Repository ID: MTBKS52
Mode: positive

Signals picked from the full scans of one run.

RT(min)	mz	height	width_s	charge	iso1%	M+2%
15.36	699.659	1.3e1	5	-	-	-
15.36	110.962	1.2e1	5	-	-	-
15.36	632.614	3.3e1	11	-	-	-
15.36	618.589	3.2e1	7	-	-	-
15.36	484.490	2.2e1	11	-	-	-
15.36	385.300	1.6e1	4	-	-	-
15.36	612.549	1.5e1	6	-	-	-
15.36	663.480	1.2e1	4	-	-	-
15.37	512.528	3.2e1	8	1	38	-
15.37	563.537	2.8e1	9	-	-	-
15.37	506.481	2.3e1	6	-	-	-
15.37	482.474	2.2e1	5	-	-	-
15.37	492.458	1.4e1	5	-	-	-
15.37	102.130	1.3e1	5	-	-	-
15.37	201.979	1.0e1	4	-	-	-
15.37	247.886	9.1e0	6	-	-	-
15.38	594.597	4.6e1	15	-	-	-
15.38	610.621	3.5e1	3	-	-	-
15.38	520.497	3.2e1	3	-	-	-
15.38	467.279	1.8e1	7	-	-	-
15.38	558.504	1.7e1	5	-	-	-
15.38	521.488	1.5e1	9	-	-	-
15.38	706.728	1.2e1	4	-	-	-
15.38	102.511	1.1e1	6	-	-	-
15.38	295.901	1.1e1	3	-	-	-
15.39	284.917	4.6e1	9	-	-	-
15.39	621.610	2.4e1	10	-	-	-
15.39	575.527	2.2e1	7	-	-	-
15.39	572.507	2.0e1	5	-	-	-
15.39	113.967	1.9e1	6	-	-	-
15.39	670.634	1.6e1	4	-	-	-
15.39	485.299	1.5e1	6	-	-	-
15.40	550.542	4.7e1	5	-	-	-
15.40	616.580	3.7e1	6	-	-	-
15.40	588.546	3.3e1	3	-	-	-
15.40	114.018	2.9e1	16	-	-	-
15.40	674.663	2.7e1	3	-	-	-
15.40	615.548	2.0e1	6	-	-	-
15.40	856.529	1.9e1	4	-	-	-
15.40	677.691	1.8e1	3	-	-	-
15.40	555.565	1.7e1	5	-	-	-
15.40	528.552	1.6e1	5	-	-	-
15.40	514.545	1.5e1	6	-	-	-
15.41	522.507	4.3e1	27	-	-	-
15.41	634.630	3.8e1	13	-	-	-
15.41	540.552	3.6e1	7	-	-	-
15.41	646.624	2.7e1	9	-	-	-
15.41	623.631	2.4e1	4	-	-	-
15.41	700.665	1.6e1	7	-	-	-
15.41	698.652	1.5e1	3	-	-	-
15.42	338.343	3.6e1	4	-	-	-
15.42	650.650	3.2e1	6	-	-	-
15.42	508.494	3.2e1	8	-	-	-
15.42	560.523	3.1e1	4	-	-	-
15.42	652.666	2.4e1	4	-	-	-
15.42	182.196	2.4e1	6	-	-	-
15.42	577.560	2.3e1	5	-	-	-
15.42	614.572	2.2e1	7	-	-	-
15.42	637.640	2.1e1	3	-	-	-
15.42	629.579	1.3e1	8	-	-	-
15.42	578.564	4.3e1	12	-	-	-
15.42	609.619	2.8e1	3	-	-	-
15.42	498.506	2.7e1	6	-	-	-
15.42	494.470	2.5e1	8	-	-	-
15.42	480.456	2.1e1	5	-	-	-
15.42	702.692	2.0e1	3	-	-	-
15.42	609.376	1.4e1	3	-	-	-
15.42	728.716	1.3e1	6	-	-	-
15.42	149.029	1.1e1	4	-	-	-
15.43	596.613	3.9e1	8	-	-	-
15.43	666.682	2.2e1	4	-	-	-
15.43	670.612	1.8e1	3	-	-	-
15.43	687.648	1.5e1	6	-	-	-
15.43	509.486	1.5e1	5	-	-	-
15.43	611.617	1.5e1	3	-	-	-
15.43	207.026	1.2e1	8	-	-	-
15.43	701.677	1.0e1	4	-	-	-
15.43	707.484	9.1e0	6	-	-	-
15.43	178.991	9.1e0	3	-	-	-
15.44	313.269	4.8e1	4	-	-	-
15.44	622.621	4.0e1	6	-	-	-
15.44	548.521	3.9e1	8	-	-	-
15.44	524.523	3.7e1	4	-	-	-
15.44	605.585	2.0e1	6	-	-	-
15.44	600.559	2.0e1	7	-	-	-
15.44	542.561	1.6e1	5	-	-	-
15.45	182.966	5.1e1	17	-	-	-
15.45	223.992	4.0e1	8	-	-	-
15.45	664.659	3.7e1	6	-	-	-
15.45	560.511	3.6e1	5	-	-	-
15.45	630.603	2.8e1	5	-	-	-
15.45	511.499	1.7e1	5	-	-	-
15.45	156.993	1.6e1	5	-	-	-
15.45	705.706	1.0e1	6	-	-	-
15.45	857.565	9.1e0	6	-	-	-
15.46	579.567	2.6e1	14	-	-	-
15.46	635.636	2.6e1	4	-	-	-
15.46	523.510	2.2e1	8	-	-	-
15.46	481.315	9.3e0	4	-	-	-
15.47	551.542	2.6e1	6	-	-	-
15.47	286.906	2.0e1	9	-	-	-
15.47	862.480	9.1e0	8	-	-	-
15.47	536.524	4.9e1	20	-	-	-
15.47	510.508	3.9e1	6	-	-	-
15.47	646.631	3.2e1	11	-	-	-
15.47	647.647	2.3e1	4	-	-	-
15.47	684.633	1.9e1	3	-	-	-
15.47	541.566	1.7e1	7	-	-	-
15.47	654.616	1.6e1	5	-	-	-
15.47	598.646	1.3e1	3	-	-	-
15.47	336.310	1.2e1	6	-	-	-
15.47	314.280	1.1e1	9	-	-	-
15.48	552.548	5.0e1	7	-	-	-
15.48	568.587	4.4e1	8	-	-	-
15.48	662.666	3.8e1	6	-	-	-
15.48	534.505	3.7e1	8	-	-	-
15.48	526.536	3.7e1	12	1	38	-
15.48	588.549	3.3e1	3	-	-	-
15.48	453.789	2.9e1	7	-	-	-
15.48	631.600	1.9e1	8	-	-	-
15.48	486.506	1.2e1	5	-	-	-
15.49	580.584	5.3e1	18	-	-	-
15.49	620.618	4.4e1	15	-	-	-
15.49	532.500	2.5e1	3	-	-	-
15.49	100.961	1.7e1	19	-	-	-
15.49	101.967	1.4e1	4	-	-	-
15.49	528.563	1.4e1	4	-	-	-
15.50	537.517	3.3e1	7	-	-	-
15.50	589.544	2.4e1	11	-	-	-
15.50	591.576	2.2e1	7	-	-	-
15.50	656.609	2.1e1	8	-	-	-
15.50	611.644	1.9e1	4	-	-	-
15.50	571.474	1.3e1	4	-	-	-
15.50	335.292	9.1e0	5	-	-	-
15.51	582.592	3.7e1	4	-	-	-
15.51	507.274	3.1e1	16	-	-	-
15.51	482.464	2.4e1	9	-	-	-
15.51	401.295	1.8e1	3	-	-	-
15.51	541.203	1.1e1	8	-	-	-
15.52	636.642	3.8e1	7	-	-	-
15.52	648.641	3.7e1	11	-	-	-
15.52	540.561	3.5e1	2	-	-	-
15.52	586.541	3.3e1	11	-	-	-
15.52	167.991	1.7e1	13	-	-	-
15.52	544.493	1.5e1	4	-	-	-
15.52	639.645	1.5e1	4	-	-	-
15.52	533.368	1.5e1	4	-	-	-
15.52	105.959	9.8e0	11	-	-	-
15.53	604.577	4.1e1	7	-	-	-
15.53	605.585	3.2e1	4	-	-	-
15.53	512.524	2.9e1	7	-	-	-
15.53	563.545	2.6e1	3	-	-	-
15.53	575.544	2.1e1	7	-	-	-
15.53	569.596	1.7e1	5	-	-	-
15.53	542.553	1.4e1	3	-	-	-
15.53	511.505	1.3e1	4	-	-	-
15.53	580.577	4.9e1	6	1	56	-
15.53	142.994	3.5e1	17	-	-	-
15.53	146.983	3.0e1	12	-	-	-
15.53	630.606	2.9e1	4	-	-	-
15.53	619.606	2.9e1	8	-	-	-
15.53	567.576	2.2e1	3	-	-	-
15.53	657.612	1.9e1	10	-	-	-
15.53	117.967	1.7e1	3	-	-	-
15.53	734.728	1.2e1	2	-	-	-
15.53	928.253	1.0e1	4	-	-	-
15.54	632.623	3.1e1	2	-	-	-
15.54	668.635	2.6e1	5	-	-	-
15.54	112.090	1.3e1	4	-	-	-
15.54	639.173	1.3e1	3	-	-	-
15.54	178.996	1.2e1	9	-	-	-
15.54	707.481	1.1e1	7	-	-	-
15.55	145.960	4.2e1	20	-	-	-
15.55	588.555	4.2e1	6	-	-	-
15.55	526.527	3.5e1	6	-	-	-
15.55	142.991	2.9e1	4	-	-	-
15.55	600.549	2.6e1	4	-	-	-
15.55	482.474	2.2e1	6	-	-	-
15.55	570.596	2.1e1	9	-	-	-
15.55	357.263	2.0e1	11	-	-	-
15.55	601.534	2.0e1	4	-	-	-
15.55	494.814	1.6e1	6	-	-	-
15.56	602.558	4.3e1	5	-	-	-
15.56	548.514	4.0e1	8	-	-	-
15.56	610.629	3.3e1	11	-	-	-
15.56	549.522	2.7e1	15	-	-	-
15.56	664.683	2.5e1	4	-	-	-
15.56	241.893	1.4e1	5	-	-	-
15.56	513.519	1.1e1	6	-	-	-
15.57	617.589	2.9e1	5	-	-	-
15.57	661.638	2.3e1	9	-	-	-
15.57	401.289	1.8e1	5	-	-	-
15.57	156.992	1.5e1	10	-	-	-
15.57	613.548	1.2e1	4	-	-	-
15.57	715.685	1.1e1	7	-	-	-
15.57	217.105	1.0e1	4	-	-	-
15.58	568.578	4.4e1	6	-	-	-
15.58	650.656	4.2e1	7	-	-	-
15.58	608.617	5.0e1	16	-	-	-
15.58	563.539	3.2e1	6	-	-	-
